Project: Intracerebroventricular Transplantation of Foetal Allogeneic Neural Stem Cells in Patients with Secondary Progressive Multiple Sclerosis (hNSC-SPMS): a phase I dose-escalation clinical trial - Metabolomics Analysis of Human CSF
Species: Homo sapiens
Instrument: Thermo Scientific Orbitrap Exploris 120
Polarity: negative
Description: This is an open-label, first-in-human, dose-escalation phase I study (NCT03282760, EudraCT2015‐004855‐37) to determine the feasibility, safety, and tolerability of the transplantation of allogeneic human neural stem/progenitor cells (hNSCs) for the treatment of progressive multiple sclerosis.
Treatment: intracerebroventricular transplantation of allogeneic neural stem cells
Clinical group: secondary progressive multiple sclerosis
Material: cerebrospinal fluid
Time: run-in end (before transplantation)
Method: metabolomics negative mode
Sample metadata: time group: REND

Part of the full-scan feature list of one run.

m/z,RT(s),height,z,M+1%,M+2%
422.1499,133,1.6e5,-,-,-
348.2032,133,1.5e5,-,-,-
121.0295,133,1.5e5,-,-,-
702.5969,133,1.3e5,-,-,-
112.9225,133,1.1e5,-,-,-
255.2330,133,1.3e6,1,22,-
468.2899,133,1.3e6,-,-,-
367.2153,133,8.4e5,1,18,-
307.1943,133,7.1e5,-,-,-
311.0629,133,7.0e5,-,-,-
449.2945,133,6.2e5,-,-,-
342.1778,133,2.7e5,-,-,-
156.9123,133,2.5e5,-,-,-
352.2015,133,2.4e5,-,-,-
361.2781,133,2.2e5,-,-,-
284.2676,133,2.1e5,-,-,-
417.2680,133,1.9e5,-,-,-
149.0608,133,1.7e5,-,-,-
275.0543,133,1.6e5,-,-,-
451.2914,133,1.5e5,-,-,-
611.4018,133,1.5e5,-,-,-
397.2543,133,1.5e5,-,-,-
823.1151,133,1.5e5,-,-,-
817.1583,133,1.1e5,-,-,-
136.8917,133,7.0e5,-,-,-
241.1809,133,6.6e5,-,-,-
451.3067,133,4.1e5,-,-,-
432.0317,133,3.8e5,-,-,-
279.1965,133,3.3e5,-,-,-
353.1996,133,3.0e5,-,-,-
153.8686,133,2.0e5,-,-,-
527.0752,133,1.7e5,-,-,-
304.9642,133,1.6e5,-,-,-
525.0414,133,1.3e5,-,-,-
343.2490,133,1.2e5,-,-,-
121.9440,133,8.2e4,-,-,-
283.1551,134,1.2e6,-,-,-
407.2654,134,1.1e6,-,-,-
417.3406,134,1.1e6,-,-,-
391.0195,134,1.0e6,1,31,21
517.0462,134,9.8e5,1,25,54
306.1967,134,8.6e5,-,-,-
463.0589,134,6.1e5,1,32,-
473.3850,134,3.7e5,-,-,-
544.0651,134,3.4e5,-,-,-
670.1755,134,2.6e5,-,-,-
385.2600,134,2.4e5,-,-,-
284.9744,134,2.2e5,-,-,-
94.9251,134,1.5e5,-,-,-
137.8918,134,1.3e5,-,-,-
223.0823,134,1.2e5,-,-,-
256.8464,134,1.1e5,-,-,-
487.0171,134,1.1e5,-,-,-
306.2011,134,1.4e6,-,-,-
311.2228,134,1.2e6,-,-,-
405.2858,134,1.1e6,1,16,-
403.2886,134,6.4e5,1,26,-
352.2066,134,5.7e5,-,-,-
391.2857,134,5.2e5,-,-,-
377.2994,134,3.6e5,-,-,-
269.2121,134,2.9e5,-,-,-
821.1165,134,2.6e5,-,-,-
381.2410,134,2.5e5,-,-,-
161.9136,134,2.4e5,-,-,-
281.2485,134,2.3e5,-,-,-
805.1037,134,2.1e5,-,-,-
226.0071,134,2.0e5,-,-,-
331.0504,134,1.9e5,-,-,-
387.2936,134,1.5e5,-,-,-
585.5284,134,1.4e5,-,-,-
339.2360,134,1.4e5,-,-,-
160.9355,134,1.3e5,-,-,-
507.1217,134,1.2e5,-,-,-
472.2577,134,9.5e4,-,-,-
115.0765,134,8.4e4,-,-,-
225.0076,134,9.8e5,-,-,-
240.0229,134,7.3e5,-,-,-
428.8737,134,4.8e5,-,-,-
216.8538,134,2.3e5,-,-,-
427.2621,134,1.6e5,-,-,-
129.0557,134,1.4e5,-,-,-
66.0098,134,1.1e5,-,-,-
87.0088,134,1.0e5,-,-,-
226.9869,134,1.2e6,-,-,-
389.0766,134,9.1e5,-,-,-
339.1789,134,8.9e5,-,-,-
563.3805,134,7.2e5,-,-,-
893.1559,134,7.1e5,1,81,76
225.1496,134,6.9e5,-,-,-
435.0818,134,5.3e5,-,-,-
803.1062,134,4.4e5,-,-,-
665.4489,134,3.7e5,-,-,-
259.1193,134,3.5e5,-,-,-
127.0401,134,3.1e5,-,-,-
593.3731,134,2.7e5,1,41,-
428.0495,134,2.5e5,-,-,-
617.4822,134,1.8e5,-,-,-
171.8320,134,1.7e5,-,-,-
132.9003,134,1.5e5,-,-,-
474.3875,134,1.5e5,-,-,-
858.0941,134,9.2e4,-,-,-
215.0329,134,8.2e4,-,-,-
237.1497,134,7.0e4,-,-,-
183.1391,135,7.9e5,-,-,-
243.1966,135,6.8e5,-,-,-
135.8948,135,3.1e5,-,-,-
403.2702,135,3.0e5,-,-,-
103.0401,135,2.5e5,-,-,-
378.2939,135,1.3e5,-,-,-
645.1304,135,1.3e5,-,-,-
806.1040,135,1.1e5,-,-,-
367.2697,135,1.0e5,-,-,-
523.0622,135,9.9e4,-,-,-
143.0714,135,8.7e4,-,-,-
451.0227,135,3.9e5,-,-,-
301.0410,135,9.4e5,-,-,-
379.2159,135,8.2e5,-,-,-
376.0238,135,5.2e5,-,-,-
312.1723,135,4.0e5,-,-,-
225.0619,135,3.6e5,-,-,-
449.0605,135,3.0e5,-,-,-
509.3619,135,1.1e6,-,-,-
421.1483,135,7.9e5,-,-,-
125.9003,135,4.2e5,-,-,-
367.1610,135,3.8e5,-,-,-
929.1325,135,3.3e5,1,80,-
526.2031,135,2.9e5,-,-,-
433.0664,136,1.3e6,-,-,-
485.0197,136,1.2e6,-,-,-
528.0703,136,8.2e5,1,32,-
136.8632,136,7.5e5,-,-,-
575.0702,136,3.6e5,-,-,-
393.1047,136,3.0e5,-,-,-
611.3834,136,2.9e5,-,-,-
119.9470,136,2.7e5,-,-,-
447.0640,136,1.4e6,-,-,-
78.9189,136,6.3e5,-,-,-
302.9850,136,4.5e5,-,-,-
420.1531,136,3.1e5,-,-,-
804.1064,136,2.8e5,-,-,-
147.9589,136,2.1e5,-,-,-
226.9869,137,9.5e5,-,-,-
515.1806,137,3.6e5,-,-,-
587.2205,137,2.4e5,-,-,-
588.3415,137,2.1e5,-,-,-
156.9123,137,1.9e5,-,-,-
497.0928,137,1.5e5,-,-,-
427.1818,137,1.5e5,-,-,-
453.0915,137,1.1e6,-,-,-
743.1397,137,1.0e6,1,57,-
507.0125,137,8.6e5,-,-,-
503.0685,137,6.2e5,-,-,-
479.1079,137,4.6e5,-,-,-
531.1008,137,3.9e5,-,-,-
319.0338,137,2.4e5,-,-,-
540.0927,137,1.8e5,-,-,-
479.1181,137,1.6e5,-,-,-
561.0178,137,1.4e5,-,-,-
509.0097,137,6.5e5,-,-,-
417.3222,137,3.2e5,-,-,-
467.2322,137,3.2e5,-,-,-
931.1309,137,2.3e5,1,59,-
127.8973,137,2.0e5,-,-,-
271.2279,137,9.4e5,1,16,-
745.1185,137,3.3e5,-,-,-
703.1623,137,3.1e5,-,-,-
311.0630,137,2.7e5,-,-,-
255.1968,137,2.1e5,-,-,-
174.8871,137,2.0e5,-,-,-
293.1792,137,1.8e5,-,-,-
256.2364,137,1.7e5,-,-,-
248.5817,137,1.6e5,-,-,-
283.9947,137,1.4e5,-,-,-
357.0137,138,9.2e5,-,-,-
301.0058,138,7.9e5,-,-,-
595.1019,138,7.4e5,1,49,32
242.0384,138,6.2e5,-,-,-
523.0621,138,6.1e5,-,-,-
282.9950,138,5.2e5,-,-,-
505.0515,138,4.6e5,1,39,-
243.0356,138,4.2e5,-,-,-
167.0201,138,3.9e5,-,-,-
524.0628,138,3.4e5,-,-,-
216.8538,138,3.1e5,-,-,-
253.2173,138,2.2e5,-,-,-
92.9280,138,2.1e5,-,-,-
298.1564,138,1.5e5,-,-,-
317.0723,138,1.2e6,-,-,-
463.0954,138,1.1e6,1,22,37
134.8661,138,9.8e5,-,-,-
356.0844,138,9.3e5,-,-,-
526.0910,138,8.4e5,1,38,-
339.1998,138,6.5e5,-,-,-
376.0742,138,5.8e5,-,-,-
619.2831,138,5.1e5,-,-,-
525.2012,138,4.0e5,1,37,-
393.1045,138,2.7e5,-,-,-
201.9062,138,1.9e5,-,-,-
716.1263,138,1.8e5,-,-,-
655.0679,138,1.6e5,-,-,-
